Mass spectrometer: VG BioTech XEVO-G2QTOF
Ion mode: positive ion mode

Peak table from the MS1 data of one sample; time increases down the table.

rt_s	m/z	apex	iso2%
202	386.121	3.7e2	-
202	89.508	5.7e2	-
202	159.964	3.5e2	-
202	416.283	4.4e2	-
202	386.127	3.8e2	-
203	171.150	3.6e2	-
203	224.071	4.9e2	-
203	98.512	4.7e2	-
203	182.986	8.1e2	-
203	199.987	4.8e2	-
203	154.992	4.5e2	-
203	112.019	8.0e2	-
203	156.967	4.0e2	-
204	262.111	6.9e2	-
204	159.965	3.9e2	-
204	262.108	6.6e2	-
204	199.990	3.8e2	-
204	262.548	5.6e2	-
205	130.066	6.5e2	-
205	294.097	3.4e2	-
205	470.164	5.6e2	-
205	456.152	4.4e2	-
205	175.148	4.3e2	-
205	279.093	4.2e2	-
205	432.261	4.9e2	-
205	147.045	5.3e2	-
205	147.118	5.0e2	-
205	189.128	7.5e2	-
205	225.151	3.9e2	-
205	123.117	3.6e2	-
206	427.122	8.4e2	-
206	179.072	5.2e2	-
206	193.127	5.1e2	-
206	167.119	3.6e2	-
207	427.125	5.1e2	-
207	199.988	4.1e2	-
207	227.152	4.0e2	-
207	179.069	3.5e2	-
207	341.138	5.0e2	-
208	341.142	5.3e2	-
208	224.068	3.6e2	-
208	203.141	4.0e2	-
208	208.068	3.6e2	-
209	432.185	3.5e2	-
209	207.137	4.2e2	-
209	159.965	4.1e2	-
210	154.992	5.0e2	-
210	184.987	3.9e2	-
211	171.994	5.2e2	-
211	96.963	4.6e2	-
212	409.190	3.9e2	-
212	440.112	4.2e2	-
212	225.149	5.5e2	-
212	149.097	6.1e2	-
212	179.145	3.6e2	-
213	409.184	5.9e2	-
213	159.966	4.1e2	-
213	163.113	6.2e2	-
213	111.522	3.7e2	-
213	135.118	6.0e2	-
213	161.133	5.4e2	-
213	433.270	4.0e2	-
213	425.155	3.6e2	-
213	116.071	5.9e2	-
214	432.266	6.8e2	-
214	171.992	4.1e2	-
215	186.079	5.1e2	-
215	452.036	4.2e2	-
215	400.124	4.7e2	-
215	171.995	4.6e2	-
215	96.962	3.8e2	-
215	161.080	6.5e2	-
215	219.063	4.0e2	-
215	202.073	3.9e2	-
215	269.060	3.6e2	-
216	89.507	6.7e2	-
216	237.185	7.9e2	-
218	328.031	3.6e2	-
218	215.075	3.8e2	-
218	215.077	4.0e2	-
218	207.065	5.5e2	-
219	191.144	7.0e2	-
220	199.988	5.2e2	-
220	159.965	4.1e2	-
220	89.506	7.1e2	-
220	184.985	3.7e2	-
220	304.138	7.6e2	-
221	209.046	7.0e2	-
221	326.061	7.0e2	-
221	180.044	4.3e2	-
221	111.522	4.1e2	-
221	98.514	4.7e2	-
221	116.071	5.2e2	-
221	345.144	3.9e2	-
221	163.038	3.8e2	-
221	443.298	6.3e2	-
221	156.967	4.0e2	-
222	200.092	4.5e2	-
222	104.036	4.6e2	-
222	218.103	6.2e2	-
